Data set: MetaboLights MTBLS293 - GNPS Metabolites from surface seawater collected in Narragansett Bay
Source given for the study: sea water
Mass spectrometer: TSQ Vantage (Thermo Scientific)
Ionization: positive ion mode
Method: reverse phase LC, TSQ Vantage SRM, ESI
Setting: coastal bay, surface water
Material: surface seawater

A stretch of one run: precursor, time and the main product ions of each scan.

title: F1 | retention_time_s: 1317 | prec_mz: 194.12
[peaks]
(57.965 10)
(99.871 6)
(134.923 37)
(152.026 12)
(152.884 100)
(166.004 73)
(175.988 7)
(176.983 4)
(178.005 3)
(179.001 23)

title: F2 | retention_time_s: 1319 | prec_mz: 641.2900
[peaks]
(205.143 7)
(292.886 23)
(335.109 10)
(347.334 24)
(352.864 5)
(363.266 20)
(371.059 17)
(377.000 20)
(389.083 4)
(395.144 19)
(401.198 12)
(439.277 10)
(455.007 30)
(479.243 23)
(504.922 12)
(533.702 22)
(561.421 16)
(581.197 14)
(583.114 36)
(622.322 43)
(623.164 100)

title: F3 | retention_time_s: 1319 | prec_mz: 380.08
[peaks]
(167.964 91)
(213.061 100)
(357.775 4)
(360.945 6)
(362.410 10)
(371.071 4)

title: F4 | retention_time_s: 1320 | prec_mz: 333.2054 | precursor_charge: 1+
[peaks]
(105.100 5)
(131.011 10)
(147.106 16)
(154.925 8)
(167.014 7)
(171.058 11)
(173.169 9)
(183.155 4)
(185.089 5)
(187.164 7)
(195.150 5)
(213.030 10)
(217.244 8)
(231.235 7)
(236.956 4)
(247.131 4)
(249.249 10)
(250.135 4)
(251.144 18)
(255.095 6)
(261.102 7)
(267.017 4)
(269.077 13)
(279.210 20)
(287.353 9)
(297.145 67)
(301.253 6)
(315.181 100)

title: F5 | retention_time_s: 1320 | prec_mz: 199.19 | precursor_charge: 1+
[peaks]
(69.007 9)
(69.973 8)
(72.027 9)
(81.082 17)
(81.979 15)
(83.020 18)
(84.004 11)
(93.907 7)
(94.951 11)
(95.977 14)
(96.941 69)
(97.998 13)
(99.987 6)
(107.094 9)
(107.991 14)
(111.033 12)
(117.055 9)
(120.981 10)
(122.039 9)
(129.155 6)
(143.095 12)
(152.987 100)
(156.979 18)
(157.942 81)
(163.031 8)
(171.042 10)
(178.200 25)
(181.065 86)

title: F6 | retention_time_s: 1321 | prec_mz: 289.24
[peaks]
(139.100 7)
(143.012 5)
(144.888 6)
(146.988 5)
(159.142 21)
(161.204 5)
(164.921 4)
(167.179 5)
(170.892 8)
(176.827 14)
(187.194 9)
(189.179 8)
(198.014 11)
(201.968 9)
(203.078 36)
(207.151 11)
(213.133 4)
(221.016 46)
(229.160 21)
(233.087 5)
(243.286 3)
(245.147 8)
(247.924 30)
(257.238 14)
(261.148 8)
(263.117 4)
(271.136 100)
(272.187 21)

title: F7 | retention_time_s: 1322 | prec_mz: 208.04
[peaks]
(105.994 6)
(116.023 5)
(140.032 5)
(144.023 4)
(146.944 5)
(149.000 100)
(161.972 17)
(163.199 3)
(163.919 7)
(165.109 25)
(167.046 41)
(186.936 44)
(190.033 68)
(191.116 21)

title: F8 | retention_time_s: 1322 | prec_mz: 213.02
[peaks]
(88.083 7)
(95.070 9)
(119.005 6)
(131.111 3)
(152.096 12)
(152.997 3)
(163.042 5)
(166.941 23)
(170.091 100)
(171.025 25)
(171.919 5)
(177.096 9)
(180.991 5)
(184.135 5)
(185.070 8)
(191.986 4)
(194.152 8)
(195.059 35)

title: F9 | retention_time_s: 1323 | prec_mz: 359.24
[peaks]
(151.094 6)
(162.825 5)
(250.251 6)
(262.142 4)
(278.154 8)
(286.284 3)
(289.149 5)
(309.228 9)
(312.871 9)
(317.946 31)
(318.998 3)
(327.149 3)
(341.228 100)

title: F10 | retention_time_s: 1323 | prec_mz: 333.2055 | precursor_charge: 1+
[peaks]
(119.043 10)
(130.171 11)
(134.102 10)
(141.080 17)
(148.122 20)
(151.161 11)
(152.967 14)
(154.053 10)
(159.121 10)
(173.016 32)
(173.999 18)
(196.956 20)
(208.231 12)
(214.092 16)
(227.013 12)
(240.116 14)
(248.964 9)
(251.216 23)
(252.099 33)
(262.178 12)
(275.183 31)
(280.326 9)
(293.167 10)
(298.200 100)
(302.099 19)
(306.985 12)
(315.810 67)
(316.372 31)

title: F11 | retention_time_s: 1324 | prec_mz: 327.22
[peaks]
(149.102 4)
(193.248 3)
(199.238 5)
(209.007 4)
(215.068 21)
(233.183 11)
(243.133 5)
(246.267 10)
(250.999 10)
(277.061 3)
(281.056 19)
(285.717 6)
(291.267 11)
(295.183 6)
(297.071 10)
(309.141 100)

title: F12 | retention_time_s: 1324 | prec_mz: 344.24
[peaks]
(129.054 5)
(150.153 4)
(168.840 4)
(185.078 6)
(190.228 5)
(212.260 4)
(214.995 3)
(244.982 4)
(264.305 5)
(266.007 5)
(273.067 4)
(274.051 5)
(276.280 6)
(288.237 3)
(308.056 4)
(309.007 29)
(311.750 5)
(326.238 56)
(327.002 100)

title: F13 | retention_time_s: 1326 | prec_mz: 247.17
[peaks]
(90.993 9)
(107.051 5)
(124.139 29)
(131.115 12)
(133.092 24)
(143.075 4)
(145.120 47)
(155.044 6)
(160.910 15)
(163.902 3)
(165.074 3)
(167.182 6)
(169.052 7)
(171.053 6)
(173.119 13)
(185.197 26)
(187.073 20)
(193.069 5)
(201.213 26)
(203.977 12)
(205.966 7)
(211.078 61)
(219.795 5)
(229.218 100)

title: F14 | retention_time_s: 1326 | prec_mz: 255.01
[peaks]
(80.900 6)
(109.077 10)
(123.139 14)
(136.869 6)
(143.160 5)
(149.068 8)
(153.031 11)
(155.033 4)
(163.023 12)
(171.999 15)
(179.197 7)
(194.989 16)
(197.154 59)
(198.023 55)
(199.157 6)
(201.142 5)
(203.081 7)
(204.177 6)
(205.106 14)
(211.039 36)
(213.080 24)
(214.094 11)
(218.909 16)
(225.259 10)
(227.085 15)
(236.216 19)
(237.212 100)
(240.069 11)

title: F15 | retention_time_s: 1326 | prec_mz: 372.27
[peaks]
(129.005 5)
(147.062 23)
(241.079 17)
(259.042 46)
(260.236 15)
(261.095 3)
(269.318 3)
(309.017 100)
(313.378 13)
(314.245 4)
(315.249 5)
(317.701 4)
(326.110 8)
(327.133 21)
(328.055 4)
(336.302 11)
(340.295 5)
(354.168 12)
(354.686 28)
(355.213 83)
(362.754 4)

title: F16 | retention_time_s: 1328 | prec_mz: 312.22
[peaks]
(95.032 2)
(120.914 5)
(125.114 1)
(146.138 2)
(149.057 5)
(158.099 8)
(185.857 11)
(193.179 4)
(206.207 3)
(220.966 2)
(237.982 9)
(253.305 9)
(263.070 3)
(267.249 12)
(270.153 9)
(270.862 10)
(275.803 1)
(280.262 12)
(284.343 5)
(294.191 28)
(294.996 17)
(303.152 6)
(312.223 100)

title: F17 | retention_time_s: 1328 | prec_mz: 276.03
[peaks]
(80.929 4)
(147.055 3)
(169.105 5)
(169.938 100)
(173.187 7)
(183.050 3)
(187.206 8)
(214.958 3)
(216.225 9)
(228.129 4)
(229.283 8)
(230.214 6)
(234.943 40)
(255.115 3)
(257.324 7)
(258.918 3)
(261.867 5)

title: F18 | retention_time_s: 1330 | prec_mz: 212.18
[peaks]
(152.124 12)
(170.028 100)
(194.106 3)

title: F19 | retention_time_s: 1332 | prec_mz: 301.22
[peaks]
(116.906 4)
(119.079 3)
(120.934 6)
(132.988 7)
(134.988 6)
(143.131 5)
(144.913 14)
(154.964 6)
(169.110 6)
(173.200 26)
(183.013 10)
(186.991 14)
(197.007 4)
(199.184 10)
(201.103 9)
(215.043 4)
(223.141 8)
(227.076 4)
(229.248 4)
(233.189 5)
(241.140 24)
(245.311 6)
(255.256 30)
(259.264 11)
(265.233 66)
(269.193 16)
(273.262 11)
(283.136 100)

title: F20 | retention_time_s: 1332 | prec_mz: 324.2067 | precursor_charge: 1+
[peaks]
(268.133 30)
(269.197 100)
(307.225 6)

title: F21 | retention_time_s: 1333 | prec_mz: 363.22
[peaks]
(134.978 23)
(147.046 5)
(148.105 5)
(157.167 5)
(162.997 100)
(166.983 5)
(225.056 7)
(246.885 7)
(250.280 3)
(263.209 14)
(265.133 10)
(275.031 4)
(277.979 5)
(280.289 4)
(283.123 3)
(285.068 17)
(288.220 4)
(289.252 4)
(295.009 7)
(301.970 4)
(303.115 7)
(307.084 5)
(308.242 8)
(316.883 7)
(321.897 5)
(331.218 25)
(345.133 53)
(346.025 8)

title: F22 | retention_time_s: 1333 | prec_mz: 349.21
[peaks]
(187.187 3)
(289.214 6)
(295.247 36)
(299.326 9)
(313.209 7)
(317.242 12)
(331.112 100)

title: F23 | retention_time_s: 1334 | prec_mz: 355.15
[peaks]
(102.900 11)
(174.910 15)
(284.138 4)
(299.059 41)
(300.129 6)
(313.325 5)
(319.260 4)
(331.045 5)
(336.689 5)
(337.196 10)
(340.120 100)
(341.119 14)

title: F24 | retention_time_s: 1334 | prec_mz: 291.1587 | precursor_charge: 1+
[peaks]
(152.193 5)
(177.151 4)
(219.102 37)
(231.051 18)
(232.136 100)
(250.899 9)
(274.121 12)
(275.100 4)

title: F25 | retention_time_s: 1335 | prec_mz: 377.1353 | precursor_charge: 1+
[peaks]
(113.059 25)
(122.862 8)
(147.976 26)
(152.958 8)
(193.139 14)
(213.055 18)
(222.920 8)
(228.909 29)
(237.253 7)
(251.115 12)
(278.945 11)
(284.244 11)
(293.313 31)
(294.081 18)
(297.989 24)
(318.870 31)
(321.035 8)
(330.083 12)
(331.196 37)
(335.742 29)
(337.242 9)
(341.135 31)
(344.939 43)
(347.282 9)
(348.326 24)
(349.183 35)
(359.280 100)
(360.211 8)

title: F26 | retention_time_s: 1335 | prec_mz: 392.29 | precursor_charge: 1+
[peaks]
(148.986 100)
(149.887 29)
(166.986 15)
(167.847 5)
(261.004 9)
(261.761 4)
(279.009 12)
(279.897 24)
(329.312 3)
(354.434 3)
(355.843 4)
(374.002 9)

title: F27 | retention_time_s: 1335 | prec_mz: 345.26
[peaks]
(189.194 4)
(197.143 4)
(200.229 5)
(201.042 8)
(241.193 5)
(243.206 3)
(264.160 8)
(291.260 4)
(295.037 7)
(300.049 4)
(309.321 100)
(313.098 12)
(327.078 89)

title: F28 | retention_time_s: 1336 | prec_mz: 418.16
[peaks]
(133.129 19)
(144.068 11)
(187.992 10)
(229.082 19)
(235.245 12)
(243.236 8)
(251.239 14)
(260.067 29)
(293.096 17)
(302.337 14)
(328.874 13)
(331.285 9)
(341.192 5)
(349.400 13)
(350.120 5)
(354.331 18)
(358.194 9)
(359.181 14)
(362.148 20)
(363.318 9)
(364.073 8)
(378.841 18)
(380.228 28)
(381.917 16)
(385.088 23)
(399.156 100)
(399.933 19)
(409.056 57)

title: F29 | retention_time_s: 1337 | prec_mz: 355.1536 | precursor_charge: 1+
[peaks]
(174.857 4)
(259.126 4)
(284.095 6)
(285.038 3)
(299.095 47)
(300.070 28)
(300.974 3)
(312.067 4)
(313.243 4)
(314.110 4)
(340.152 100)
(341.136 78)
(342.159 7)

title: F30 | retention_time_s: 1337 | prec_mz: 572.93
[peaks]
(294.176 3)
(316.964 30)
(317.992 6)
(318.877 100)
(412.074 3)
(418.950 3)
(535.270 9)
(536.996 7)
(554.175 23)
(555.001 75)
(563.448 4)

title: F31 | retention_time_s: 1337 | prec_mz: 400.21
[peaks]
(229.888 5)
(257.236 3)
(294.106 9)
(350.084 3)
(354.325 4)
(355.351 100)
(358.400 10)
(364.061 6)
(372.989 7)
(377.781 5)
(378.779 3)
(382.037 12)
(383.251 6)

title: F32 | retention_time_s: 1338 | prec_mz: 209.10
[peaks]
(103.014 6)
(104.976 5)
(127.018 23)
(130.952 100)
(149.948 3)
(153.038 4)
(167.024 4)
(181.170 15)
(191.020 19)
(193.949 5)
(197.153 4)
(209.100 35)

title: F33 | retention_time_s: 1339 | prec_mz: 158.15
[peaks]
(57.051 4)
(75.916 10)
(87.909 4)
(99.130 5)
(101.917 100)
(116.033 16)
(116.948 30)
(140.134 9)

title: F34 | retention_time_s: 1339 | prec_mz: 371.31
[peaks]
(111.076 9)
(129.071 68)
(141.154 9)
(146.988 54)
(156.918 6)
(177.125 9)
(189.166 12)
(200.119 5)
(219.920 18)
(240.239 8)
(240.874 35)
(255.183 10)
(259.138 100)
(266.949 5)
(269.238 6)
(272.986 16)
(289.299 14)
(290.692 4)
(321.199 5)
(325.335 4)
(330.212 10)
(335.143 22)
(342.758 10)
(343.364 7)
(344.192 5)
(353.147 70)
(354.081 31)
(355.326 12)

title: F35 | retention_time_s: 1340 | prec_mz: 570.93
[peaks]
(251.182 4)
(316.959 100)
(358.009 5)
(396.714 5)
(434.846 4)
(497.089 3)
(552.296 5)
(553.142 24)
(558.504 13)

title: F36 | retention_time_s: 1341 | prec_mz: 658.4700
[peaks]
(219.169 42)
(291.272 100)
(298.122 47)
(301.091 81)
(304.892 98)
(309.287 27)
(327.159 57)
(333.194 31)
(348.981 92)
(380.250 18)
(439.788 17)
(490.651 62)
(513.750 10)
(537.203 37)
(575.114 41)
(612.378 21)
(640.864 53)
(641.443 73)

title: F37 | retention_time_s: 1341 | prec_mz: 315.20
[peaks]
(94.959 5)
(105.094 8)
(131.044 12)
(137.067 6)
(160.917 8)
(185.158 14)
(187.051 55)
(195.197 9)
(199.113 15)
(201.053 16)
(210.862 8)
(223.243 25)
(227.061 11)
(240.940 75)
(243.006 5)
(251.104 37)
(253.202 6)
(255.258 30)
(259.142 10)
(261.012 6)
(269.135 11)
(270.304 7)
(274.029 4)
(279.184 25)
(283.259 30)
(287.125 6)
(297.281 100)
(305.791 13)

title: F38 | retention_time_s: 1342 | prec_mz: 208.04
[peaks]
(60.016 16)
(120.074 8)
(121.046 5)
(136.115 14)
(148.044 8)
(149.154 100)
(152.045 3)
(164.910 10)
(166.182 30)
(166.811 22)
(172.178 10)
(179.874 8)
(190.129 38)
(190.967 66)
(194.882 18)

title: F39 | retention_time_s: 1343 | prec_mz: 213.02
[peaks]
(80.979 3)
(88.051 3)
(118.904 6)
(123.160 3)
(142.187 4)
(152.150 7)
(157.052 4)
(163.139 4)
(166.890 26)
(168.076 4)
(170.113 100)
(171.039 26)
(171.826 12)
(177.054 11)
(183.150 4)
(185.012 13)
(192.082 5)
(194.213 5)
(195.087 34)
(196.095 5)
(198.084 4)

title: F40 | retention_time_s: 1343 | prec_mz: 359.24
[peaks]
(117.070 13)
(133.064 7)
(137.960 5)
(167.023 3)
(181.105 10)
(184.043 9)
(188.088 7)
(199.009 12)
(203.177 6)
(246.224 12)
(247.198 14)
(251.035 8)
(298.883 3)
(301.691 5)
(303.135 44)
(309.192 4)
(312.948 11)
(317.067 41)
(318.046 9)
(319.087 6)
(322.941 25)
(323.903 10)
(328.289 5)
(328.996 11)
(331.368 8)
(341.308 100)
(345.247 5)
(350.793 25)

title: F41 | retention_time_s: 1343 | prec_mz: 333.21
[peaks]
(131.155 12)
(149.077 5)
(164.159 5)
(182.144 5)
(187.223 6)
(189.153 4)
(199.062 5)
(200.968 9)
(203.193 9)
(207.125 7)
(214.962 9)
(219.168 5)
(222.281 4)
(223.168 4)
(225.167 8)
(230.989 6)
(251.274 12)
(259.215 8)
(260.949 4)
(262.039 4)
(276.907 4)
(287.270 4)
(297.176 38)
(304.333 9)
(305.303 9)
(315.058 100)
(316.276 8)
(323.845 6)

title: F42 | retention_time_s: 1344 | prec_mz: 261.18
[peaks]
(117.065 3)
(123.117 6)
(132.879 4)
(145.033 41)
(169.056 5)
(178.856 8)
(185.202 16)
(187.118 24)
(201.087 27)
(211.061 41)
(215.156 5)
(219.094 32)
(229.245 100)
(233.064 8)
(240.969 5)
(243.182 21)

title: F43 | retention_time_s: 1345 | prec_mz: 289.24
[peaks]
(106.996 6)
(109.049 8)
(136.984 11)
(147.125 6)
(157.176 9)
(164.895 8)
(183.138 23)
(197.202 6)
(203.015 46)
(207.172 28)
(213.035 5)
(215.221 14)
(220.890 100)
(225.187 15)
(226.099 9)
(226.989 23)
(229.246 16)
(233.175 8)
(234.266 13)
(239.251 6)
(243.180 22)
(247.037 17)
(247.769 44)
(251.017 12)
(253.258 8)
(260.321 9)
(271.094 68)
(272.291 29)

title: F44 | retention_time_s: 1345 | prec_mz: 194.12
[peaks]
(58.025 11)
(134.925 58)
(138.126 3)
(149.125 3)
(152.171 7)
(152.892 100)
(166.057 92)
(170.968 4)
(173.011 5)
(176.043 12)
(177.089 5)
(179.155 3)

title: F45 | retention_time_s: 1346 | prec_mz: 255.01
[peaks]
(87.881 100)
(95.027 5)
(109.006 5)
(123.116 7)
(141.110 5)
(148.920 4)
(171.106 8)
(172.206 5)
(181.090 6)
(194.865 9)
(197.033 7)
(205.072 4)
(213.103 11)
(213.910 9)
(219.033 9)
(225.073 9)
(237.210 46)

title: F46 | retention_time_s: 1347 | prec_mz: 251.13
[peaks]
(108.929 4)
(148.821 8)
(165.036 3)
(173.069 4)
(175.037 6)
(176.058 4)
(177.008 100)
(195.025 15)
(200.000 4)
(204.930 49)
(209.192 4)
(209.941 8)
(215.214 4)
(223.124 4)
(233.154 27)

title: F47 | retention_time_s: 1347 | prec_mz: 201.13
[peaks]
(66.949 9)
(94.969 40)
(118.993 34)
(130.121 11)
(157.046 16)
(159.101 39)
(159.975 10)
(169.022 6)
(171.143 26)
(172.128 4)
(173.052 100)
(183.022 28)
(186.170 4)

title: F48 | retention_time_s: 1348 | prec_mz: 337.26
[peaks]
(173.060 5)
(185.990 4)
(223.119 6)
(301.124 5)
(319.222 100)
(320.398 12)

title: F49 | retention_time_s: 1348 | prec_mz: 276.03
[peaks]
(98.957 5)
(106.066 8)
(113.146 10)
(119.039 7)
(133.009 13)
(140.161 13)
(146.998 8)
(149.026 5)
(153.907 7)
(168.036 5)
(169.119 8)
(170.036 60)
(173.091 7)
(187.229 10)
(191.126 7)
(193.194 26)
(201.088 17)
(204.041 5)
(205.117 8)
(208.900 11)
(215.142 26)
(217.191 18)
(233.052 14)
(234.852 100)
(246.062 9)
(248.184 10)
(255.711 7)
(256.804 47)

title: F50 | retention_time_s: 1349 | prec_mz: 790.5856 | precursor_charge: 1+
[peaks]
(349.261 55)
(381.385 100)
(483.332 40)
(504.300 37)
(609.370 70)
(713.113 68)
(723.527 32)
(744.988 87)
(773.250 7)
(774.372 92)

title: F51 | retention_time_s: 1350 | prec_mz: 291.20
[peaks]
(101.043 4)
(106.951 3)
(111.102 5)
(120.910 3)
(126.933 3)
(128.946 10)
(145.171 3)
(147.088 50)
(151.131 4)
(153.035 5)
(156.961 6)
(163.070 28)
(170.997 3)
(176.965 3)
(187.145 4)
(188.859 6)
(203.236 4)
(209.238 5)
(211.100 5)
(219.195 3)
(225.018 10)
(227.165 7)
(231.178 25)
(233.028 6)
(247.079 3)
(273.036 100)
